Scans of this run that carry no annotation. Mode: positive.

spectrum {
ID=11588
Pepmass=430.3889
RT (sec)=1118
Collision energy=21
| idx | m/z | Abundance |
| :-: | :-: | :-: |
| 1 | 60.0808 | 201 |
| 2 | 64.9774 | 124 |
| 3 | 88.1037 | 77 |
| 4 | 102.1285 | 113 |
| 5 | 158.9642 | 999 |
| 6 | 248.0287 | 83 |
| 7 | 430.3899 | 135 |
}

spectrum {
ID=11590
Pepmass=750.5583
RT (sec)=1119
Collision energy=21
| idx | m/z | Abundance |
| :-: | :-: | :-: |
| 1 | 88.1120 | 999 |
| 2 | 750.5584 | 555 |
}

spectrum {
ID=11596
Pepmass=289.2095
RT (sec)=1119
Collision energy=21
| idx | m/z | Abundance |
| :-: | :-: | :-: |
| 1 | 50.4192 | 91 |
| 2 | 58.7739 | 109 |
| 3 | 62.3542 | 101 |
| 4 | 88.1121 | 999 |
| 5 | 170.5355 | 101 |
| 6 | 240.6689 | 111 |
| 7 | 250.4028 | 90 |
}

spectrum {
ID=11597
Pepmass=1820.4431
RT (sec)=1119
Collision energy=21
| idx | m/z | Abundance |
| :-: | :-: | :-: |
| 1 | 277.4870 | 708 |
| 2 | 277.6226 | 675 |
| 3 | 345.2368 | 779 |
| 4 | 415.4808 | 702 |
| 5 | 484.3034 | 999 |
| 6 | 702.2905 | 801 |
| 7 | 1072.4482 | 830 |
}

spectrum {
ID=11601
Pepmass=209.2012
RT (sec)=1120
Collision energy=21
| idx | m/z | Abundance |
| :-: | :-: | :-: |
| 1 | 149.0233 | 38 |
| 2 | 167.0338 | 7 |
| 3 | 209.2011 | 999 |
}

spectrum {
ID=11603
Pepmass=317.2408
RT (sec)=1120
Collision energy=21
| idx | m/z | Abundance |
| :-: | :-: | :-: |
| 1 | 61.9693 | 69 |
| 2 | 102.1277 | 999 |
| 3 | 288.0826 | 73 |
}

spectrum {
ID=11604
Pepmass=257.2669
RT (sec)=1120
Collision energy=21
| idx | m/z | Abundance |
| :-: | :-: | :-: |
| 1 | 57.0571 | 11 |
| 2 | 76.0922 | 11 |
| 3 | 158.0839 | 10 |
| 4 | 162.8463 | 8 |
| 5 | 195.0125 | 28 |
| 6 | 196.0051 | 19 |
| 7 | 227.8360 | 11 |
| 8 | 257.2669 | 999 |
}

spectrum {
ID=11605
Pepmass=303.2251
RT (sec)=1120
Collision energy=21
| idx | m/z | Abundance |
| :-: | :-: | :-: |
| 1 | 52.4292 | 68 |
| 2 | 52.4536 | 86 |
| 3 | 77.9869 | 65 |
| 4 | 83.7695 | 65 |
| 5 | 102.1277 | 999 |
| 6 | 102.7979 | 77 |
| 7 | 103.3385 | 77 |
| 8 | 159.6799 | 69 |
| 9 | 177.5288 | 70 |
| 10 | 259.5176 | 79 |
}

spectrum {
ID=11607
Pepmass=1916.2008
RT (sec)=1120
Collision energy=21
| idx | m/z | Abundance |
| :-: | :-: | :-: |
| 1 | 196.3693 | 598 |
| 2 | 202.0897 | 999 |
| 3 | 240.1370 | 585 |
| 4 | 241.0373 | 546 |
| 5 | 458.0528 | 547 |
| 6 | 794.2009 | 706 |
}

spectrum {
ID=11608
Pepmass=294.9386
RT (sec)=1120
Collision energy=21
| idx | m/z | Abundance |
| :-: | :-: | :-: |
| 1 | 85.0283 | 360 |
| 2 | 158.9642 | 999 |
| 3 | 221.1166 | 369 |
}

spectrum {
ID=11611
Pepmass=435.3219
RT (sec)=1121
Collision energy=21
| idx | m/z | Abundance |
| :-: | :-: | :-: |
| 1 | 56.0878 | 266 |
| 2 | 56.9125 | 303 |
| 3 | 131.0163 | 258 |
| 4 | 312.9543 | 390 |
| 5 | 435.3250 | 999 |
}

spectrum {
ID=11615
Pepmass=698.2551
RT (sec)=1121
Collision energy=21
| idx | m/z | Abundance |
| :-: | :-: | :-: |
| 1 | 74.0963 | 277 |
| 2 | 221.0853 | 567 |
| 3 | 239.0949 | 310 |
| 4 | 272.2022 | 281 |
| 5 | 291.0138 | 280 |
| 6 | 295.1031 | 364 |
| 7 | 299.0615 | 464 |
| 8 | 326.6782 | 254 |
| 9 | 510.4116 | 264 |
| 10 | 698.2542 | 999 |
}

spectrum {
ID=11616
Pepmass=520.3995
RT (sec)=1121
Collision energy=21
| idx | m/z | Abundance |
| :-: | :-: | :-: |
| 1 | 65.0417 | 769 |
| 2 | 73.9832 | 815 |
| 3 | 82.0206 | 741 |
| 4 | 102.1279 | 999 |
| 5 | 128.1593 | 739 |
| 6 | 164.9035 | 786 |
| 7 | 188.9501 | 872 |
| 8 | 347.8986 | 814 |
| 9 | 375.1325 | 787 |
| 10 | 517.1949 | 692 |
}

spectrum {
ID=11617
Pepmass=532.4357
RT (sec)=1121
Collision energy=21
| idx | m/z | Abundance |
| :-: | :-: | :-: |
| 1 | 142.1227 | 999 |
| 2 | 158.1187 | 658 |
| 3 | 317.9738 | 633 |
| 4 | 436.7416 | 685 |
| 5 | 440.0689 | 708 |
}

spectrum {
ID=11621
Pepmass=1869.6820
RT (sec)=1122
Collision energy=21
| idx | m/z | Abundance |
| :-: | :-: | :-: |
| 1 | 566.8174 | 976 |
| 2 | 787.9017 | 895 |
| 3 | 1384.1057 | 999 |
}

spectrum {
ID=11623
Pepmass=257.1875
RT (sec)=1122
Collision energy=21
| idx | m/z | Abundance |
| :-: | :-: | :-: |
| 1 | 57.0855 | 7 |
| 2 | 67.0302 | 10 |
| 3 | 123.9056 | 9 |
| 4 | 175.1486 | 9 |
| 5 | 194.0090 | 9 |
| 6 | 195.0128 | 25 |
| 7 | 196.0054 | 18 |
| 8 | 218.1909 | 9 |
| 9 | 257.1875 | 999 |
}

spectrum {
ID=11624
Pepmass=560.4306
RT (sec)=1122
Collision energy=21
| idx | m/z | Abundance |
| :-: | :-: | :-: |
| 1 | 170.1544 | 999 |
| 2 | 261.2632 | 480 |
| 3 | 274.2845 | 443 |
| 4 | 510.8420 | 456 |
}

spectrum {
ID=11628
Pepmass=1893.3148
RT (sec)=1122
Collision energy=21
| idx | m/z | Abundance |
| :-: | :-: | :-: |
| 1 | 173.5935 | 924 |
| 2 | 188.7235 | 903 |
| 3 | 230.1974 | 806 |
| 4 | 266.3744 | 899 |
| 5 | 500.1730 | 925 |
| 6 | 625.0593 | 999 |
| 7 | 1008.7877 | 976 |
| 8 | 1159.3965 | 889 |
}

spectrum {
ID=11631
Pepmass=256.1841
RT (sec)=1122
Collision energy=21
| idx | m/z | Abundance |
| :-: | :-: | :-: |
| 1 | 88.0758 | 5 |
| 2 | 125.1073 | 8 |
| 3 | 157.0794 | 5 |
| 4 | 194.0093 | 36 |
| 5 | 256.1841 | 999 |
}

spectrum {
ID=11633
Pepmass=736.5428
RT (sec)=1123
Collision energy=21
| idx | m/z | Abundance |
| :-: | :-: | :-: |
| 1 | 78.9419 | 29 |
| 2 | 135.0494 | 29 |
| 3 | 200.2007 | 33 |
| 4 | 202.0897 | 39 |
| 5 | 271.7964 | 27 |
| 6 | 551.3269 | 86 |
| 7 | 607.3928 | 127 |
| 8 | 663.4537 | 105 |
| 9 | 733.6498 | 27 |
| 10 | 736.5419 | 999 |
}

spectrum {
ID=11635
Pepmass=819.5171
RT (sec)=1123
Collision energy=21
| idx | m/z | Abundance |
| :-: | :-: | :-: |
| 1 | 86.0315 | 450 |
| 2 | 87.0941 | 412 |
| 3 | 107.9557 | 452 |
| 4 | 113.9719 | 463 |
| 5 | 156.1744 | 999 |
| 6 | 218.1015 | 542 |
| 7 | 406.7595 | 475 |
| 8 | 520.6950 | 476 |
}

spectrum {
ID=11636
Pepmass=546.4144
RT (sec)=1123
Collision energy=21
| idx | m/z | Abundance |
| :-: | :-: | :-: |
| 1 | 142.8747 | 347 |
| 2 | 156.1385 | 999 |
| 3 | 158.1024 | 328 |
| 4 | 160.8051 | 337 |
| 5 | 226.7617 | 339 |
| 6 | 314.7032 | 377 |
}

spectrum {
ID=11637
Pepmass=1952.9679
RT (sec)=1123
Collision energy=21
| idx | m/z | Abundance |
| :-: | :-: | :-: |
| 1 | 188.2402 | 680 |
| 2 | 228.5495 | 688 |
| 3 | 421.3121 | 680 |
| 4 | 556.7759 | 664 |
| 5 | 563.5772 | 766 |
| 6 | 566.3839 | 707 |
| 7 | 645.9543 | 800 |
| 8 | 652.9832 | 782 |
| 9 | 988.4724 | 999 |
}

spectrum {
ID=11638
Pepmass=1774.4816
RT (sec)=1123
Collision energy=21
| idx | m/z | Abundance |
| :-: | :-: | :-: |
| 1 | 153.1591 | 999 |
| 2 | 188.0146 | 907 |
| 3 | 269.9347 | 984 |
| 4 | 750.9479 | 906 |
| 5 | 850.2154 | 930 |
| 6 | 1509.9989 | 939 |
}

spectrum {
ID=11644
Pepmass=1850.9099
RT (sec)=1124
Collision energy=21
| idx | m/z | Abundance |
| :-: | :-: | :-: |
| 1 | 181.1593 | 797 |
| 2 | 184.7848 | 906 |
| 3 | 408.0620 | 769 |
| 4 | 424.3369 | 947 |
| 5 | 508.7344 | 999 |
| 6 | 547.1119 | 834 |
| 7 | 636.8297 | 889 |
| 8 | 637.5185 | 820 |
| 9 | 879.1964 | 855 |
| 10 | 1182.6667 | 868 |
}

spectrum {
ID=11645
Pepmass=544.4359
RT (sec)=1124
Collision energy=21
| idx | m/z | Abundance |
| :-: | :-: | :-: |
| 1 | 64.9773 | 471 |
| 2 | 65.0886 | 438 |
| 3 | 103.9583 | 382 |
| 4 | 120.0901 | 411 |
| 5 | 160.0269 | 426 |
| 6 | 187.2025 | 451 |
| 7 | 227.0832 | 999 |
| 8 | 315.6778 | 431 |
}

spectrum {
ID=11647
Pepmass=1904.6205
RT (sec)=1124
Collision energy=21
| idx | m/z | Abundance |
| :-: | :-: | :-: |
| 1 | 476.3150 | 960 |
| 2 | 486.5160 | 855 |
| 3 | 567.8683 | 933 |
| 4 | 845.6174 | 941 |
| 5 | 1062.8593 | 966 |
| 6 | 1181.5424 | 925 |
| 7 | 1806.3397 | 999 |
}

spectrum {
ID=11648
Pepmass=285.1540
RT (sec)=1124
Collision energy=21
| idx | m/z | Abundance |
| :-: | :-: | :-: |
| 1 | 116.9662 | 387 |
| 2 | 159.0133 | 516 |
| 3 | 190.1664 | 101 |
| 4 | 199.0451 | 110 |
| 5 | 201.0603 | 467 |
| 6 | 202.0896 | 227 |
| 7 | 241.0913 | 357 |
| 8 | 243.1071 | 999 |
| 9 | 285.1529 | 963 |
}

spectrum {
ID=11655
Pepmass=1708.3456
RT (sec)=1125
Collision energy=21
| idx | m/z | Abundance |
| :-: | :-: | :-: |
| 1 | 277.6783 | 390 |
| 2 | 495.4596 | 426 |
| 3 | 843.0446 | 389 |
| 4 | 848.3259 | 420 |
| 5 | 1617.0621 | 999 |
}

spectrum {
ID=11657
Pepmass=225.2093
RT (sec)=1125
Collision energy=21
| idx | m/z | Abundance |
| :-: | :-: | :-: |
| 1 | 88.1122 | 157 |
| 2 | 100.1121 | 919 |
| 3 | 102.1277 | 999 |
| 4 | 143.1180 | 98 |
}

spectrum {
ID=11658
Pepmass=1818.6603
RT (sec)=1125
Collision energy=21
| idx | m/z | Abundance |
| :-: | :-: | :-: |
| 1 | 189.0838 | 831 |
| 2 | 319.3399 | 889 |
| 3 | 645.5393 | 929 |
| 4 | 1050.6869 | 999 |
}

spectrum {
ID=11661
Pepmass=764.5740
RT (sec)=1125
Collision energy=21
| idx | m/z | Abundance |
| :-: | :-: | :-: |
| 1 | 102.1277 | 999 |
| 2 | 764.5743 | 355 |
}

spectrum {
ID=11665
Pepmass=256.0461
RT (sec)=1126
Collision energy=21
| idx | m/z | Abundance |
| :-: | :-: | :-: |
| 1 | 125.1074 | 93 |
| 2 | 174.1059 | 78 |
| 3 | 194.0092 | 614 |
| 4 | 256.0461 | 999 |
}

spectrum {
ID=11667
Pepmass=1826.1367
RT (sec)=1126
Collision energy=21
| idx | m/z | Abundance |
| :-: | :-: | :-: |
| 1 | 250.3140 | 854 |
| 2 | 276.5042 | 852 |
| 3 | 283.7192 | 910 |
| 4 | 379.7050 | 858 |
| 5 | 429.2099 | 856 |
| 6 | 487.1375 | 859 |
| 7 | 646.6962 | 920 |
| 8 | 982.3676 | 999 |
| 9 | 1726.7024 | 911 |
| 10 | 1741.7024 | 989 |
}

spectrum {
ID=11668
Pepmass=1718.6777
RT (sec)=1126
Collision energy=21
| idx | m/z | Abundance |
| :-: | :-: | :-: |
| 1 | 153.8689 | 807 |
| 2 | 197.7913 | 911 |
| 3 | 207.7775 | 889 |
| 4 | 209.6555 | 981 |
| 5 | 219.2868 | 743 |
| 6 | 634.9653 | 999 |
| 7 | 953.6043 | 950 |
| 8 | 1047.7238 | 886 |
| 9 | 1602.8832 | 984 |
| 10 | 1645.6786 | 942 |
}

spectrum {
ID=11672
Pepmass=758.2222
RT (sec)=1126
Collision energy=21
| idx | m/z | Abundance |
| :-: | :-: | :-: |
| 1 | 239.0956 | 67 |
| 2 | 281.0513 | 110 |
| 3 | 299.0612 | 308 |
| 4 | 341.0190 | 86 |
| 5 | 355.0697 | 145 |
| 6 | 359.0279 | 93 |
| 7 | 415.0373 | 156 |
| 8 | 429.0883 | 138 |
| 9 | 503.1082 | 82 |
| 10 | 758.2216 | 999 |
}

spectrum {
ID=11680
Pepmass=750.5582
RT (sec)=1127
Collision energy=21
| idx | m/z | Abundance |
| :-: | :-: | :-: |
| 1 | 88.1120 | 999 |
| 2 | 750.5582 | 506 |
}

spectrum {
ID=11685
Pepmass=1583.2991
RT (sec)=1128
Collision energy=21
| idx | m/z | Abundance |
| :-: | :-: | :-: |
| 1 | 166.4754 | 740 |
| 2 | 212.4637 | 813 |
| 3 | 227.7640 | 929 |
| 4 | 245.0062 | 804 |
| 5 | 1016.8741 | 999 |
| 6 | 1075.2585 | 861 |
| 7 | 1514.4486 | 963 |
| 8 | 1555.9688 | 892 |
}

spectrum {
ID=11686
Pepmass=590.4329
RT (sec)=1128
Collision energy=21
| idx | m/z | Abundance |
| :-: | :-: | :-: |
| 1 | 71.9529 | 157 |
| 2 | 89.1208 | 139 |
| 3 | 97.0167 | 133 |
| 4 | 102.1276 | 999 |
| 5 | 205.2226 | 142 |
| 6 | 223.9227 | 138 |
| 7 | 261.0233 | 162 |
| 8 | 403.4397 | 146 |
| 9 | 561.9145 | 145 |
| 10 | 590.4341 | 158 |
}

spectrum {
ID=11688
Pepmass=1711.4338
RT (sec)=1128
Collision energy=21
| idx | m/z | Abundance |
| :-: | :-: | :-: |
| 1 | 201.3041 | 749 |
| 2 | 206.8040 | 786 |
| 3 | 271.6159 | 788 |
| 4 | 294.0083 | 736 |
| 5 | 328.0306 | 880 |
| 6 | 422.3847 | 839 |
| 7 | 820.5908 | 817 |
| 8 | 887.1023 | 999 |
| 9 | 1032.5690 | 819 |
}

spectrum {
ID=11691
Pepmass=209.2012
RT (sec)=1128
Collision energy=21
| idx | m/z | Abundance |
| :-: | :-: | :-: |
| 1 | 149.0232 | 36 |
| 2 | 167.0338 | 7 |
| 3 | 209.2010 | 999 |
}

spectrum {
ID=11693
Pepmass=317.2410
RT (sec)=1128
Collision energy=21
| idx | m/z | Abundance |
| :-: | :-: | :-: |
| 1 | 57.8941 | 68 |
| 2 | 62.0554 | 71 |
| 3 | 102.1277 | 999 |
| 4 | 129.9442 | 67 |
| 5 | 133.0697 | 82 |
| 6 | 272.1401 | 82 |
}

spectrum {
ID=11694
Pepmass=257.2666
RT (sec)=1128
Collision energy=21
| idx | m/z | Abundance |
| :-: | :-: | :-: |
| 1 | 57.9283 | 9 |
| 2 | 146.9848 | 11 |
| 3 | 159.8687 | 12 |
| 4 | 173.0145 | 10 |
| 5 | 194.0097 | 11 |
| 6 | 195.0123 | 28 |
| 7 | 196.0051 | 24 |
| 8 | 218.0310 | 10 |
| 9 | 238.2557 | 10 |
| 10 | 257.2667 | 999 |
}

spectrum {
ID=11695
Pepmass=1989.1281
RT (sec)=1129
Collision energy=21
| idx | m/z | Abundance |
| :-: | :-: | :-: |
| 1 | 170.0695 | 868 |
| 2 | 195.1472 | 971 |
| 3 | 257.0325 | 949 |
| 4 | 275.8331 | 999 |
| 5 | 320.9452 | 821 |
| 6 | 452.5131 | 990 |
| 7 | 537.3544 | 885 |
| 8 | 644.7989 | 980 |
}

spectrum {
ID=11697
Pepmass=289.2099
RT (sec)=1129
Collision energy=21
| idx | m/z | Abundance |
| :-: | :-: | :-: |
| 1 | 59.0482 | 91 |
| 2 | 72.0607 | 85 |
| 3 | 88.1120 | 999 |
| 4 | 103.1399 | 99 |
| 5 | 210.0153 | 87 |
| 6 | 246.2304 | 87 |
}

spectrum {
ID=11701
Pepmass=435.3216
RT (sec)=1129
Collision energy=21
| idx | m/z | Abundance |
| :-: | :-: | :-: |
| 1 | 55.0773 | 326 |
| 2 | 103.0160 | 363 |
| 3 | 214.2627 | 344 |
| 4 | 215.0790 | 320 |
| 5 | 435.3234 | 999 |
}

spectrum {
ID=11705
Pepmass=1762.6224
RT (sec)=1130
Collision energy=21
| idx | m/z | Abundance |
| :-: | :-: | :-: |
| 1 | 163.5434 | 573 |
| 2 | 196.9226 | 558 |
| 3 | 263.0226 | 578 |
| 4 | 282.3675 | 540 |
| 5 | 646.3406 | 545 |
| 6 | 911.1589 | 503 |
| 7 | 963.6857 | 745 |
| 8 | 1635.3394 | 632 |
| 9 | 1692.8218 | 999 |
}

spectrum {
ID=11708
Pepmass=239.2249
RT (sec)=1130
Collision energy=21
| idx | m/z | Abundance |
| :-: | :-: | :-: |
| 1 | 102.1276 | 999 |
| 2 | 133.0854 | 83 |
| 3 | 176.8235 | 76 |
}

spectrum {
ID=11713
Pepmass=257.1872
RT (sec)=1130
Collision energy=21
| idx | m/z | Abundance |
| :-: | :-: | :-: |
| 1 | 76.9739 | 8 |
| 2 | 160.0848 | 9 |
| 3 | 195.0124 | 21 |
| 4 | 196.0050 | 12 |
| 5 | 257.1876 | 999 |
}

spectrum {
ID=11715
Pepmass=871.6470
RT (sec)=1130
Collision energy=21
| idx | m/z | Abundance |
| :-: | :-: | :-: |
| 1 | 117.9702 | 73 |
| 2 | 119.8690 | 72 |
| 3 | 202.0899 | 144 |
| 4 | 209.2011 | 999 |
| 5 | 291.0943 | 87 |
| 6 | 392.9283 | 86 |
| 7 | 464.5143 | 91 |
| 8 | 499.2418 | 89 |
}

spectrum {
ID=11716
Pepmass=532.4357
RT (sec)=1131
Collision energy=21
| idx | m/z | Abundance |
| :-: | :-: | :-: |
| 1 | 98.9446 | 161 |
| 2 | 115.0910 | 166 |
| 3 | 133.0213 | 193 |
| 4 | 142.1227 | 999 |
| 5 | 187.0799 | 183 |
| 6 | 350.0890 | 193 |
| 7 | 448.2253 | 209 |
}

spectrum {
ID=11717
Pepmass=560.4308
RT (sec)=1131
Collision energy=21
| idx | m/z | Abundance |
| :-: | :-: | :-: |
| 1 | 64.9775 | 956 |
| 2 | 170.1546 | 999 |
| 3 | 258.0721 | 775 |
| 4 | 265.1567 | 915 |
| 5 | 543.6844 | 734 |
}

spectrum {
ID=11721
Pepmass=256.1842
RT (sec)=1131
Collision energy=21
| idx | m/z | Abundance |
| :-: | :-: | :-: |
| 1 | 125.1074 | 9 |
| 2 | 194.0093 | 48 |
| 3 | 256.1841 | 999 |
}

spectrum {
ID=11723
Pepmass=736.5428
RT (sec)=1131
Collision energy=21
| idx | m/z | Abundance |
| :-: | :-: | :-: |
| 1 | 136.0176 | 23 |
| 2 | 167.0034 | 31 |
| 3 | 202.0898 | 49 |
| 4 | 273.1433 | 28 |
| 5 | 495.2655 | 30 |
| 6 | 551.3279 | 66 |
| 7 | 607.3893 | 77 |
| 8 | 663.4539 | 115 |
| 9 | 736.5421 | 999 |
}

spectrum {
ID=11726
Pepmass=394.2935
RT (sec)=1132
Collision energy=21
| idx | m/z | Abundance |
| :-: | :-: | :-: |
| 1 | 64.0224 | 431 |
| 2 | 113.1168 | 413 |
| 3 | 150.0266 | 452 |
| 4 | 151.0276 | 464 |
| 5 | 152.0307 | 745 |
| 6 | 209.1173 | 999 |
| 7 | 220.2769 | 457 |
}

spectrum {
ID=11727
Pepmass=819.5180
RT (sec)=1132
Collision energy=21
| idx | m/z | Abundance |
| :-: | :-: | :-: |
| 1 | 228.1190 | 815 |
| 2 | 274.8697 | 808 |
| 3 | 280.8891 | 861 |
| 4 | 301.2754 | 940 |
| 5 | 301.7040 | 864 |
| 6 | 675.0527 | 999 |
}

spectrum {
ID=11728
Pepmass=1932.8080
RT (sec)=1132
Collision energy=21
| idx | m/z | Abundance |
| :-: | :-: | :-: |
| 1 | 169.2962 | 927 |
| 2 | 190.4138 | 953 |
| 3 | 239.8308 | 900 |
| 4 | 260.4886 | 885 |
| 5 | 462.3610 | 856 |
| 6 | 462.4922 | 881 |
| 7 | 474.4170 | 999 |
| 8 | 516.5745 | 974 |
| 9 | 737.7930 | 986 |
}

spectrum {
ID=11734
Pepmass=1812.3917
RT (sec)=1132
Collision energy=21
| idx | m/z | Abundance |
| :-: | :-: | :-: |
| 1 | 196.8681 | 884 |
| 2 | 209.9457 | 829 |
| 3 | 307.2958 | 807 |
| 4 | 356.5474 | 809 |
| 5 | 401.7947 | 908 |
| 6 | 565.3228 | 798 |
| 7 | 611.1913 | 819 |
| 8 | 732.3740 | 798 |
| 9 | 747.3092 | 999 |
| 10 | 849.2253 | 950 |
}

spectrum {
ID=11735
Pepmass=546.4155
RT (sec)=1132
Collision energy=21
| idx | m/z | Abundance |
| :-: | :-: | :-: |
| 1 | 64.9775 | 580 |
| 2 | 86.9974 | 346 |
| 3 | 156.1385 | 999 |
| 4 | 272.8672 | 320 |
}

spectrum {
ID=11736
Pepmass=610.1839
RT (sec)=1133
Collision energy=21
| idx | m/z | Abundance |
| :-: | :-: | :-: |
| 1 | 87.9064 | 102 |
| 2 | 91.9641 | 102 |
| 3 | 173.8053 | 100 |
| 4 | 197.9439 | 103 |
| 5 | 281.0494 | 136 |
| 6 | 355.0707 | 681 |
| 7 | 400.9866 | 137 |
| 8 | 537.5336 | 266 |
| 9 | 606.0617 | 101 |
| 10 | 610.1816 | 999 |
}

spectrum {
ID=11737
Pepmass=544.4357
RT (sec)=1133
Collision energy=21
| idx | m/z | Abundance |
| :-: | :-: | :-: |
| 1 | 78.0824 | 559 |
| 2 | 131.9545 | 461 |
| 3 | 163.9661 | 520 |
| 4 | 227.0837 | 999 |
| 5 | 232.0012 | 510 |
| 6 | 356.6837 | 497 |
| 7 | 442.5317 | 517 |
}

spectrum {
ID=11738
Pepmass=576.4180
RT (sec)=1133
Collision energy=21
| idx | m/z | Abundance |
| :-: | :-: | :-: |
| 1 | 88.1119 | 999 |
| 2 | 102.1278 | 633 |
| 3 | 140.8533 | 404 |
| 4 | 175.8232 | 444 |
| 5 | 202.0899 | 732 |
| 6 | 204.2211 | 486 |
| 7 | 255.2261 | 458 |
| 8 | 435.8419 | 513 |
}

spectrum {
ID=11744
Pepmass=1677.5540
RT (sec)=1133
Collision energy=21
| idx | m/z | Abundance |
| :-: | :-: | :-: |
| 1 | 211.8250 | 896 |
| 2 | 329.4869 | 798 |
| 3 | 363.5298 | 945 |
| 4 | 374.0804 | 870 |
| 5 | 380.7434 | 774 |
| 6 | 764.4091 | 945 |
| 7 | 1024.4324 | 999 |
| 8 | 1117.7092 | 932 |
| 9 | 1363.7959 | 905 |
}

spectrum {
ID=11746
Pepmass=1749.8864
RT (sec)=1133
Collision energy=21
| idx | m/z | Abundance |
| :-: | :-: | :-: |
| 1 | 154.2867 | 757 |
| 2 | 158.3859 | 883 |
| 3 | 262.5956 | 999 |
| 4 | 381.2487 | 774 |
| 5 | 468.2323 | 791 |
| 6 | 489.0540 | 779 |
| 7 | 508.9043 | 856 |
| 8 | 534.2649 | 841 |
| 9 | 590.2294 | 726 |
| 10 | 996.3808 | 820 |
}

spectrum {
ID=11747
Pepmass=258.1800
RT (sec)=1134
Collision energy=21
| idx | m/z | Abundance |
| :-: | :-: | :-: |
| 1 | 103.0511 | 30 |
| 2 | 196.0046 | 73 |
| 3 | 201.0783 | 29 |
| 4 | 223.2651 | 29 |
| 5 | 258.1790 | 999 |
}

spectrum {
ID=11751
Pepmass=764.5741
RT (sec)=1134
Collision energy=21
| idx | m/z | Abundance |
| :-: | :-: | :-: |
| 1 | 102.1276 | 999 |
| 2 | 764.5738 | 364 |
}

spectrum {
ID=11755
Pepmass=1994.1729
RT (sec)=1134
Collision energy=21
| idx | m/z | Abundance |
| :-: | :-: | :-: |
| 1 | 231.9879 | 802 |
| 2 | 258.5483 | 784 |
| 3 | 260.3849 | 745 |
| 4 | 456.0705 | 759 |
| 5 | 1736.5582 | 999 |
}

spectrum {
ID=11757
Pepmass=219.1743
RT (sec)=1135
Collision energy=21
| idx | m/z | Abundance |
| :-: | :-: | :-: |
| 1 | 52.9527 | 19 |
| 2 | 60.9714 | 28 |
| 3 | 66.8833 | 24 |
| 4 | 82.9887 | 26 |
| 5 | 219.1743 | 999 |
}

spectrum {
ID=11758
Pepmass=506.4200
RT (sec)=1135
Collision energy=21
| idx | m/z | Abundance |
| :-: | :-: | :-: |
| 1 | 83.1102 | 734 |
| 2 | 93.0417 | 788 |
| 3 | 116.1072 | 999 |
| 4 | 151.9053 | 818 |
| 5 | 186.9407 | 891 |
| 6 | 232.0895 | 779 |
| 7 | 242.9424 | 692 |
| 8 | 501.7487 | 780 |
| 9 | 503.1666 | 844 |
}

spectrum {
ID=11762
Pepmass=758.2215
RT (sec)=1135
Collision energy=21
| idx | m/z | Abundance |
| :-: | :-: | :-: |
| 1 | 149.0450 | 122 |
| 2 | 221.0849 | 102 |
| 3 | 281.0506 | 157 |
| 4 | 299.0616 | 295 |
| 5 | 355.0695 | 158 |
| 6 | 359.0284 | 161 |
| 7 | 415.0365 | 175 |
| 8 | 429.0883 | 154 |
| 9 | 503.1071 | 93 |
| 10 | 758.2212 | 999 |
}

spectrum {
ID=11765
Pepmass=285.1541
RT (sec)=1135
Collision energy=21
| idx | m/z | Abundance |
| :-: | :-: | :-: |
| 1 | 68.9481 | 86 |
| 2 | 69.1014 | 87 |
| 3 | 116.9662 | 381 |
| 4 | 159.0131 | 423 |
| 5 | 201.0604 | 428 |
| 6 | 241.0913 | 256 |
| 7 | 243.1067 | 760 |
| 8 | 285.1540 | 999 |
}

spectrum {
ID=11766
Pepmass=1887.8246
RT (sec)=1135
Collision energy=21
| idx | m/z | Abundance |
| :-: | :-: | :-: |
| 1 | 238.9637 | 746 |
| 2 | 480.5440 | 839 |
| 3 | 625.0381 | 860 |
| 4 | 1264.6121 | 815 |
| 5 | 1348.5483 | 999 |
| 6 | 1414.4176 | 988 |
}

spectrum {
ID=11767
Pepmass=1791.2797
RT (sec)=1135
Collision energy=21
| idx | m/z | Abundance |
| :-: | :-: | :-: |
| 1 | 311.2639 | 724 |
| 2 | 336.4865 | 661 |
| 3 | 398.2304 | 765 |
| 4 | 893.6042 | 758 |
| 5 | 1250.8765 | 999 |
| 6 | 1631.8484 | 808 |
| 7 | 1697.0690 | 963 |
| 8 | 1770.6276 | 785 |
}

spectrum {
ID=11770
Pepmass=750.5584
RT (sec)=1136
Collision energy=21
| idx | m/z | Abundance |
| :-: | :-: | :-: |
| 1 | 88.1120 | 999 |
| 2 | 750.5584 | 620 |
}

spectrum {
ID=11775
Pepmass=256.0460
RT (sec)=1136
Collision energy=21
| idx | m/z | Abundance |
| :-: | :-: | :-: |
| 1 | 125.1074 | 95 |
| 2 | 194.0092 | 536 |
| 3 | 256.0459 | 999 |
}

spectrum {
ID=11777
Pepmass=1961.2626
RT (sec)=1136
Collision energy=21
| idx | m/z | Abundance |
| :-: | :-: | :-: |
| 1 | 174.3623 | 755 |
| 2 | 181.4508 | 778 |
| 3 | 200.0479 | 868 |
| 4 | 202.8959 | 937 |
| 5 | 225.5206 | 796 |
| 6 | 231.7093 | 874 |
| 7 | 245.4300 | 787 |
| 8 | 291.0435 | 853 |
| 9 | 350.3784 | 924 |
| 10 | 350.7519 | 999 |
}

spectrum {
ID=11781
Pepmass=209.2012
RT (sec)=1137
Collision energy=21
| idx | m/z | Abundance |
| :-: | :-: | :-: |
| 1 | 149.0233 | 41 |
| 2 | 167.0338 | 6 |
| 3 | 209.2011 | 999 |
}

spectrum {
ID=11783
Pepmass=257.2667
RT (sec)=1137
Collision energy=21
| idx | m/z | Abundance |
| :-: | :-: | :-: |
| 1 | 94.0308 | 9 |
| 2 | 120.1311 | 9 |
| 3 | 133.1155 | 11 |
| 4 | 183.8963 | 9 |
| 5 | 194.0090 | 15 |
| 6 | 195.0125 | 39 |
| 7 | 196.0048 | 11 |
| 8 | 257.2668 | 999 |
}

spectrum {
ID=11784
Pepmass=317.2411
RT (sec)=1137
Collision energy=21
| idx | m/z | Abundance |
| :-: | :-: | :-: |
| 1 | 102.1277 | 999 |
| 2 | 120.0270 | 96 |
| 3 | 159.2036 | 95 |
| 4 | 180.2211 | 100 |
| 5 | 310.0941 | 98 |
}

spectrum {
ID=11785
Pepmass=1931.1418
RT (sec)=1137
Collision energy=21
| idx | m/z | Abundance |
| :-: | :-: | :-: |
| 1 | 168.4749 | 911 |
| 2 | 181.6859 | 859 |
| 3 | 252.1651 | 819 |
| 4 | 252.1936 | 791 |
| 5 | 383.1501 | 805 |
| 6 | 521.0162 | 832 |
| 7 | 645.2274 | 913 |
| 8 | 924.3096 | 891 |
| 9 | 1113.3749 | 999 |
}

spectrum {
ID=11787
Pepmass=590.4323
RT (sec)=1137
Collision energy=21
| idx | m/z | Abundance |
| :-: | :-: | :-: |
| 1 | 95.4138 | 125 |
| 2 | 102.1277 | 999 |
| 3 | 103.5559 | 119 |
| 4 | 115.3690 | 136 |
| 5 | 146.5128 | 171 |
| 6 | 152.5185 | 142 |
| 7 | 164.9906 | 133 |
}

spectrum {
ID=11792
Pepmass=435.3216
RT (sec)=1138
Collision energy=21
| idx | m/z | Abundance |
| :-: | :-: | :-: |
| 1 | 55.9218 | 256 |
| 2 | 59.9623 | 246 |
| 3 | 60.9351 | 260 |
| 4 | 88.8804 | 287 |
| 5 | 116.9047 | 274 |
| 6 | 187.8858 | 273 |
| 7 | 416.8376 | 282 |
| 8 | 435.3245 | 999 |
}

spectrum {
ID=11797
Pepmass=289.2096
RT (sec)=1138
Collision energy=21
| idx | m/z | Abundance |
| :-: | :-: | :-: |
| 1 | 56.0447 | 150 |
| 2 | 56.0489 | 135 |
| 3 | 88.1120 | 999 |
| 4 | 102.1278 | 150 |
}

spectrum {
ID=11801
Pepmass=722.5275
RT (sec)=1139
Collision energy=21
| idx | m/z | Abundance |
| :-: | :-: | :-: |
| 1 | 149.8382 | 24 |
| 2 | 329.0769 | 25 |
| 3 | 495.2664 | 123 |
| 4 | 551.3279 | 188 |
| 5 | 607.3904 | 301 |
| 6 | 663.4523 | 266 |
| 7 | 722.5272 | 999 |
}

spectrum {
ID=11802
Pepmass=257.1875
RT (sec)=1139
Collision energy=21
| idx | m/z | Abundance |
| :-: | :-: | :-: |
| 1 | 78.0983 | 9 |
| 2 | 97.9245 | 9 |
| 3 | 97.9289 | 9 |
| 4 | 126.1104 | 8 |
| 5 | 169.0516 | 8 |
| 6 | 179.2045 | 9 |
| 7 | 195.0126 | 24 |
| 8 | 196.0057 | 12 |
| 9 | 257.1875 | 999 |
}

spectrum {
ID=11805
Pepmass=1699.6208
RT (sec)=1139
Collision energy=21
| idx | m/z | Abundance |
| :-: | :-: | :-: |
| 1 | 212.3313 | 824 |
| 2 | 525.9800 | 999 |
| 3 | 1153.0985 | 983 |
| 4 | 1255.5812 | 967 |
| 5 | 1625.3942 | 993 |
}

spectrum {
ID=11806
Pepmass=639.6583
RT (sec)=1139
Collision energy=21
| idx | m/z | Abundance |
| :-: | :-: | :-: |
| 1 | 102.1276 | 999 |
| 2 | 186.8893 | 130 |
| 3 | 397.9826 | 147 |
| 4 | 430.8868 | 150 |
| 5 | 639.6593 | 287 |
}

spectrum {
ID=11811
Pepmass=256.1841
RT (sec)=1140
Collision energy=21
| idx | m/z | Abundance |
| :-: | :-: | :-: |
| 1 | 125.1072 | 7 |
| 2 | 194.0092 | 40 |
| 3 | 256.1840 | 999 |
}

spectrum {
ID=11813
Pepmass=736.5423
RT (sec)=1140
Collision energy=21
| idx | m/z | Abundance |
| :-: | :-: | :-: |
| 1 | 80.9052 | 27 |
| 2 | 495.2660 | 45 |
| 3 | 551.3282 | 61 |
| 4 | 607.3924 | 107 |
| 5 | 663.4530 | 120 |
| 6 | 736.5429 | 999 |
}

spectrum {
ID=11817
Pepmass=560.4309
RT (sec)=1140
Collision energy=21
| idx | m/z | Abundance |
| :-: | :-: | :-: |
| 1 | 78.8938 | 549 |
| 2 | 170.1543 | 999 |
| 3 | 192.0928 | 479 |
| 4 | 359.9038 | 496 |
| 5 | 528.7035 | 486 |
}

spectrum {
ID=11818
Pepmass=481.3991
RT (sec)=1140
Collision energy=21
| idx | m/z | Abundance |
| :-: | :-: | :-: |
| 1 | 61.0535 | 92 |
| 2 | 88.1122 | 125 |
| 3 | 158.9647 | 162 |
| 4 | 178.8684 | 94 |
| 5 | 230.0074 | 109 |
| 6 | 318.7922 | 187 |
| 7 | 363.7904 | 999 |
| 8 | 381.8005 | 317 |
| 9 | 422.8388 | 368 |
}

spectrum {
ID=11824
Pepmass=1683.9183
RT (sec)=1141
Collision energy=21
| idx | m/z | Abundance |
| :-: | :-: | :-: |
| 1 | 181.1260 | 999 |
| 2 | 234.3177 | 841 |
| 3 | 240.4855 | 805 |
| 4 | 240.9898 | 791 |
| 5 | 281.4478 | 920 |
| 6 | 331.3510 | 827 |
| 7 | 408.6463 | 859 |
| 8 | 579.2789 | 831 |
}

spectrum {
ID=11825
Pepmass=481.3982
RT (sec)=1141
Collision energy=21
| idx | m/z | Abundance |
| :-: | :-: | :-: |
| 1 | 133.0859 | 85 |
| 2 | 158.9644 | 107 |
| 3 | 283.1753 | 243 |
| 4 | 318.7924 | 139 |
| 5 | 363.7896 | 999 |
| 6 | 381.8002 | 325 |
| 7 | 386.1182 | 83 |
| 8 | 392.7102 | 73 |
| 9 | 422.8401 | 601 |
| 10 | 440.8493 | 89 |
}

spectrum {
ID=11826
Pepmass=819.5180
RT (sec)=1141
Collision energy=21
| idx | m/z | Abundance |
| :-: | :-: | :-: |
| 1 | 116.0585 | 902 |
| 2 | 156.1749 | 987 |
| 3 | 180.1661 | 999 |
| 4 | 243.1102 | 837 |
| 5 | 244.7339 | 965 |
| 6 | 740.2406 | 961 |
}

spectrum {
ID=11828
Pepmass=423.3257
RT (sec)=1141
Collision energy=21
| idx | m/z | Abundance |
| :-: | :-: | :-: |
| 1 | 50.9803 | 63 |
| 2 | 57.8920 | 80 |
| 3 | 82.9918 | 66 |
| 4 | 156.8187 | 66 |
| 5 | 280.2454 | 67 |
| 6 | 363.7888 | 87 |
| 7 | 365.7684 | 56 |
| 8 | 408.7519 | 64 |
| 9 | 423.3254 | 999 |
}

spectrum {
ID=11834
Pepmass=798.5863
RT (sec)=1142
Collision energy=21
| idx | m/z | Abundance |
| :-: | :-: | :-: |
| 1 | 200.0518 | 801 |
| 2 | 258.8633 | 938 |
| 3 | 643.0001 | 999 |
| 4 | 704.7892 | 853 |
| 5 | 759.8104 | 882 |
| 6 | 774.0758 | 977 |
}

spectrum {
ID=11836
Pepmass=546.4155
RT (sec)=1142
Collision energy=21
| idx | m/z | Abundance |
| :-: | :-: | :-: |
| 1 | 115.0019 | 373 |
| 2 | 156.1385 | 999 |
| 3 | 167.9932 | 421 |
| 4 | 317.8514 | 400 |
| 5 | 378.3548 | 391 |
| 6 | 479.1905 | 367 |
}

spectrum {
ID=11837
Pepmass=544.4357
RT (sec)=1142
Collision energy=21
| idx | m/z | Abundance |
| :-: | :-: | :-: |
| 1 | 115.0013 | 481 |
| 2 | 141.0903 | 452 |
| 3 | 167.9936 | 701 |
| 4 | 227.0828 | 999 |
}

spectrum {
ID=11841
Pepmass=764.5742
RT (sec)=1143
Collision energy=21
| idx | m/z | Abundance |
| :-: | :-: | :-: |
| 1 | 102.1276 | 999 |
| 2 | 764.5739 | 340 |
}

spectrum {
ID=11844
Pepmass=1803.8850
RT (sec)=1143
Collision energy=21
| idx | m/z | Abundance |
| :-: | :-: | :-: |
| 1 | 215.1603 | 927 |
| 2 | 407.1324 | 792 |
| 3 | 895.3503 | 814 |
| 4 | 947.7957 | 839 |
| 5 | 966.4567 | 999 |
| 6 | 1406.8591 | 982 |
| 7 | 1670.7920 | 993 |
}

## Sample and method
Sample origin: Homo sapiens; human cytomegalovirus
Mass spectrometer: Thermo Orbitrap Exploris 240
This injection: material: cultured primary fibroblast cells; time: 72 hours post infection; strain: primary human foreskin fibroblasts (HFF); treatment: HCMV infection with vehicle (water); method: positive mode, reversed phase C18; chromatography: Reversed phase; Phenomenex Kinetex C18 (100 x 2.1mm,2.6um)
Dataset: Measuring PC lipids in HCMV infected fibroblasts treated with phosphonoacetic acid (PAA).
